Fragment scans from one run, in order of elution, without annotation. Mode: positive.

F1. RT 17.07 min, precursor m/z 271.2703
strong (>30%): 240.2355 271.2717
medium (5-30%): 141.0913 229.2135 235.1454 235.2143 253.1575 253.1911 254.2503
weak (<5%): 225.1699

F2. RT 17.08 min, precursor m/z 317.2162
strong (>30%): 271.2040 299.2001
medium (5-30%): 131.0728 197.1280 209.1362 243.2092 253.1984 261.1666 275.1859 287.1941

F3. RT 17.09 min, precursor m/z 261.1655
strong (>30%): 213.1549 261.1657
medium (5-30%): 124.1144 138.0482 163.1097 202.1138 211.1203 218.1388 220.1527
weak (<5%): 162.0748

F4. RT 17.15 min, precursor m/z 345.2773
strong (>30%): 137.0603 163.0739 258.2449 272.2614 290.2679 345.2793
medium (5-30%): 176.1262 200.1982 218.1773 309.1869

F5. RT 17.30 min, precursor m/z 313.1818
strong (>30%): 313.1812
medium (5-30%): 159.0796 277.2156 295.2258
weak (<5%): 185.0968 211.1426 241.1935 249.2227 259.2051 267.1724

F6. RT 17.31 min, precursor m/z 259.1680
strong (>30%): 259.1705
medium (5-30%): 189.1301 203.1069 232.0176 241.0868 241.1239
weak (<5%): 213.0956 223.1728 241.1868 242.1917

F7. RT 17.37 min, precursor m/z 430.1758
strong (>30%): 133.0642 134.0678 227.0398 238.1194 294.1764 366.1532 389.1517 412.2394
medium (5-30%): 280.1317 389.1687

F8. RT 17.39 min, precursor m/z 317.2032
strong (>30%): 157.0856 171.1040 271.2062 299.1975
medium (5-30%): 129.0945 211.1494 253.2070 271.2545 271.2676 289.2155

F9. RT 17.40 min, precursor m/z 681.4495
strong (>30%): 353.2260
medium (5-30%): 335.2036 351.2134 445.2133
weak (<5%): 251.1135 252.1153 253.1090 317.1972 352.2112 352.2279

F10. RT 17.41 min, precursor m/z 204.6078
strong (>30%): 166.0834 175.0884 184.0916
medium (5-30%): 83.0860 152.0824 157.0774 186.9984 187.1315 193.0868 193.1035

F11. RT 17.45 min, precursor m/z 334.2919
strong (>30%): 334.2953
medium (5-30%): 316.1929
weak (<5%): 242.2496 246.1573 270.1847 286.2661 288.1084 288.1784 288.1936 316.0809

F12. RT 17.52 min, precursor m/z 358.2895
strong (>30%): 322.2766 340.2889
medium (5-30%): 62.0621 243.2098 279.2267 312.1467 322.2344 323.2531 358.2934
weak (<5%): 228.1955

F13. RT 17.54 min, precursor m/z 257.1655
strong (>30%): 197.1446
medium (5-30%): 193.1561 195.1385 195.1682 196.1391 211.1567
weak (<5%): 141.0826 153.1536 211.0862 239.1652

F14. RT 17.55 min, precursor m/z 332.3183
strong (>30%): 332.3166
medium (5-30%): 270.2730 293.1203
weak (<5%): 255.2029 286.1906 317.2436

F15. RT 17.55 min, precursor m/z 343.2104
strong (>30%): 195.1393 240.2345 255.1617
medium (5-30%): 253.1992 271.2106
weak (<5%): 167.1436 193.1559 237.1441 237.1624 325.2604

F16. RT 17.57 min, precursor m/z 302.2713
strong (>30%): 302.2720
medium (5-30%): 170.1554 196.1444 256.1653
weak (<5%): 118.0892 195.1415 197.1915 282.1209 284.2780 290.2891

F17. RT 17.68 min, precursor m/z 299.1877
strong (>30%): 195.1386 283.0515 299.1836
medium (5-30%): 187.0010 225.1069 257.2529 281.0441 281.1784
weak (<5%): 151.1471 217.1142

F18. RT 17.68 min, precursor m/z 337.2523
strong (>30%): 319.2412 337.2521
medium (5-30%): 209.1356 227.1407
weak (<5%): 223.1447 293.2437 301.2131 310.6924 319.1640 319.1940

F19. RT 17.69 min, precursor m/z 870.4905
strong (>30%): 426.1862 444.1966 852.4837 870.4874
medium (5-30%): 408.1770 462.2117 816.4684 834.4487 834.4807 853.4880

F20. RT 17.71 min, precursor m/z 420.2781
strong (>30%): 355.2503 355.2688 356.2713
medium (5-30%): 277.2072 374.2780 374.2868 377.2361 395.2521 402.1290 413.2555

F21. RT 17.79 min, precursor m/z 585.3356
strong (>30%): 216.1232 585.3397
medium (5-30%): 371.2181
weak (<5%): 123.1144 159.0658 202.1073 298.1982 324.2183 331.1916 538.3419

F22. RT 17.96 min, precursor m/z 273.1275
strong (>30%): 273.1291
medium (5-30%): 214.0898 255.0996 255.2172
weak (<5%): 147.1173 158.0290 187.0755 227.1739 229.0890 255.1733

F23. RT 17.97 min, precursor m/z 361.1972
strong (>30%): 143.0938 239.0664 271.2816 271.2955 289.1712 307.1814 325.1973 325.2444 343.1017 343.2220

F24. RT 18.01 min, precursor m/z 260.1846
strong (>30%): 217.1415 219.1570
medium (5-30%): 173.0123 260.1876
weak (<5%): 91.0570 113.0588 135.0698 172.1695 177.1121 189.1269

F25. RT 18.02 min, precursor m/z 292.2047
strong (>30%): 292.2017
medium (5-30%): 113.0597 158.9723 188.9873 234.0106
weak (<5%): 214.0967

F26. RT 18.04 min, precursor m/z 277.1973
strong (>30%): 117.0734 217.1404 219.1600
medium (5-30%): 135.1124 217.2056 219.1450 231.1785 236.0694 259.1657 259.2114

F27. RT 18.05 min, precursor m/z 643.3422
strong (>30%): 216.1222 429.2237 643.3440
medium (5-30%): 298.2123 382.2209
weak (<5%): 159.0649 170.1125 242.1450 260.1093 298.2042

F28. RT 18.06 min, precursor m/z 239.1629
strong (>30%): 151.0351 193.0495 197.0766 211.1579 219.1519 221.1462 221.1619 221.1936
medium (5-30%): 122.9990 151.1081

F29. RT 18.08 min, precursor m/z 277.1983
strong (>30%): 117.0727 217.1420 219.1548
medium (5-30%): 135.1171 173.0061 219.0569 236.0686 242.1904 259.1672 259.2051

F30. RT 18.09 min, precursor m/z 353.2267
strong (>30%): 353.2262
medium (5-30%): 335.2014 335.2212
weak (<5%): 169.1059 279.0291 289.2106 307.1776 307.2035 317.2172 335.2586

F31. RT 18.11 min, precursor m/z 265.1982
strong (>30%): 217.1405 219.1551 245.1719
medium (5-30%): 149.0779 187.0951 215.1371 217.1204 219.1268 247.1378 247.1859

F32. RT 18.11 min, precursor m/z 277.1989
strong (>30%): 217.1432 219.1594
medium (5-30%): 117.0736 129.0724 135.1144 160.9575 231.2134 249.1902 259.1737 259.2049

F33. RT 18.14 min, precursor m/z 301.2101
strong (>30%): 139.0749 255.2104 273.1122 283.1536 283.1737 283.2262 283.2525
medium (5-30%): 123.1209 129.0544 213.1406

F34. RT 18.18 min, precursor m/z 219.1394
strong (>30%): 217.1428
medium (5-30%): 91.0583 141.0029 149.0785 163.0769 173.0142 191.1253 201.1236 201.1674 203.1483

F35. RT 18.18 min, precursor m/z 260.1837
strong (>30%): 217.1408 219.1557
medium (5-30%): 135.0601
weak (<5%): 59.0358 91.0564 113.0600 149.0774 173.0052 190.1331 217.1155

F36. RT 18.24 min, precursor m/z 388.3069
strong (>30%): 105.0699 106.0732
medium (5-30%): 121.0650 122.0697 145.0505 266.9946 270.2804 355.0702 355.0901 370.2583

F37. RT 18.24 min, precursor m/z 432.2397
strong (>30%): 105.0702 267.1205 339.2675 387.1760 387.2031 414.2965
medium (5-30%): 121.0653 147.0592 409.1556 414.3253

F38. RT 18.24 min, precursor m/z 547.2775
strong (>30%): 120.0572 547.2776
medium (5-30%): 123.1167 501.1948
weak (<5%): 125.0939 202.1288

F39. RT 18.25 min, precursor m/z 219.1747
strong (>30%): 219.1741
medium (5-30%): 141.0008 217.1395
weak (<5%): 77.0391 135.0637 163.0690 173.0162 175.1511 191.1456 203.1478

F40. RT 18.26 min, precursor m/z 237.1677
strong (>30%): 217.1409 219.1548
medium (5-30%): 220.0586
weak (<5%): 117.0673 123.0049 177.0839 191.0455 195.9448 219.1270 220.0471

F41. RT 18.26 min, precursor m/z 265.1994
strong (>30%): 217.1411 219.0501 219.1559
medium (5-30%): 245.1730 247.1906
weak (<5%): 91.0551 141.0011 209.1270 247.1663 247.2119

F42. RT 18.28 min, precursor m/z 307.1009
strong (>30%): 217.1419 219.0479 219.1580 265.2011
medium (5-30%): 141.0014 149.0790 245.1683 247.1897 289.1682 289.1938

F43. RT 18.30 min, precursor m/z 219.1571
strong (>30%): 141.0016 217.1441
medium (5-30%): 77.0397 135.0628 161.0871 191.1450 203.1432
weak (<5%): 153.0766 163.0802 177.0904

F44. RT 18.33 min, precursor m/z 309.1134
strong (>30%): 149.0597 161.0574 161.0968 203.1048 273.1886 291.1947
medium (5-30%): 105.0342 221.1160 221.1554 233.1512

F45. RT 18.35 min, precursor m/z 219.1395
strong (>30%): 141.0005 217.1418 219.1369
medium (5-30%): 77.0405 91.0544 159.0796 173.0124 191.1419 201.1085 203.1429

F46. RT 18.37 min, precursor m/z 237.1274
strong (>30%): 217.1401 219.1568 237.1277
medium (5-30%): 105.0328 179.1087 217.1620 219.1838
weak (<5%): 177.0860 191.1837 213.1082

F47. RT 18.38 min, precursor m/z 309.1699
strong (>30%): 161.0960 203.1082 273.1863 291.1979
medium (5-30%): 149.0594 219.1393 221.1142 221.1530 245.1905 255.1768

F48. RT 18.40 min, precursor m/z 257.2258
strong (>30%): 257.2259
medium (5-30%): 161.1313 175.1478 221.1525 239.1651
weak (<5%): 147.1162 155.0691 185.1311 201.1575 239.1839

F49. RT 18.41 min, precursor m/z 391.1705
strong (>30%): 137.0961 149.0244 184.0959 391.1664
medium (5-30%): 79.0546 97.0282 109.1035 119.0847 128.0385 153.0934

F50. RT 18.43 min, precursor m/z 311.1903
strong (>30%): 275.1997 293.2115
medium (5-30%): 205.1558 219.1726 223.1700 229.1575 247.2040 257.1889 275.1658 293.1866

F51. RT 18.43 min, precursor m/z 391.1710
strong (>30%): 119.0844 137.0982 153.0901 184.0960 355.2653
medium (5-30%): 97.0304 128.0349 149.0225 337.2586 373.2823

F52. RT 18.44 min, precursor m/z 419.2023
strong (>30%): 419.2012
medium (5-30%): 71.0875 123.1177 127.1467 149.0207 209.1279 373.1678 383.1473
weak (<5%): 57.0723 149.0336

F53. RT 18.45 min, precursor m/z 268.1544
strong (>30%): 136.0606 177.0595 222.1552 227.1111 233.1314
medium (5-30%): 218.1487 222.1753 250.1426 250.1777 250.1968

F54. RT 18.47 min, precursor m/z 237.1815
strong (>30%): 217.1406 219.1541
medium (5-30%): 237.1841
weak (<5%): 91.0541 95.0852 149.0328 149.0764 195.0987 201.1616 219.1290

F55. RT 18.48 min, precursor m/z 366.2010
strong (>30%): 207.1139 278.0972
medium (5-30%): 235.1117 264.0811 276.0866 307.1014 308.1190
weak (<5%): 139.0460 254.0623 348.1438

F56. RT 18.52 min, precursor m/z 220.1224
strong (>30%): 176.0957 205.1588 218.1434
medium (5-30%): 143.0830 154.1038 158.0869 167.0897
weak (<5%): 127.0063 137.0646 207.0738

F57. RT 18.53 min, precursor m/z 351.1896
strong (>30%): 351.1854
medium (5-30%): 263.1286 333.2023
weak (<5%): 141.0929 287.1973 287.2087 289.0789 305.0468 315.2050 334.2412

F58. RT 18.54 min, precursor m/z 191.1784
strong (>30%): 135.0783 135.1195
medium (5-30%): 133.0702 145.0981 145.1214 147.1193 149.0947 149.1300 149.1420 173.0893

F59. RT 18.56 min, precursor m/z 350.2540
strong (>30%): 141.0914 333.2230
medium (5-30%): 117.0895 248.0507 257.1705 276.0418 304.0471 309.0390 322.2353 332.1893

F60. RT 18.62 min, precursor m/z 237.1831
strong (>30%): 217.1411 219.1567 237.1870
medium (5-30%): 95.0868
weak (<5%): 91.0555 109.1018 135.1194 153.0639 181.1178 201.1600

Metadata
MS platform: TripleTOF 5600
Run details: method: TripleTOF 5600+ positive, Phenyl-Hexyl nanoLC; run type: pooled QC
Study: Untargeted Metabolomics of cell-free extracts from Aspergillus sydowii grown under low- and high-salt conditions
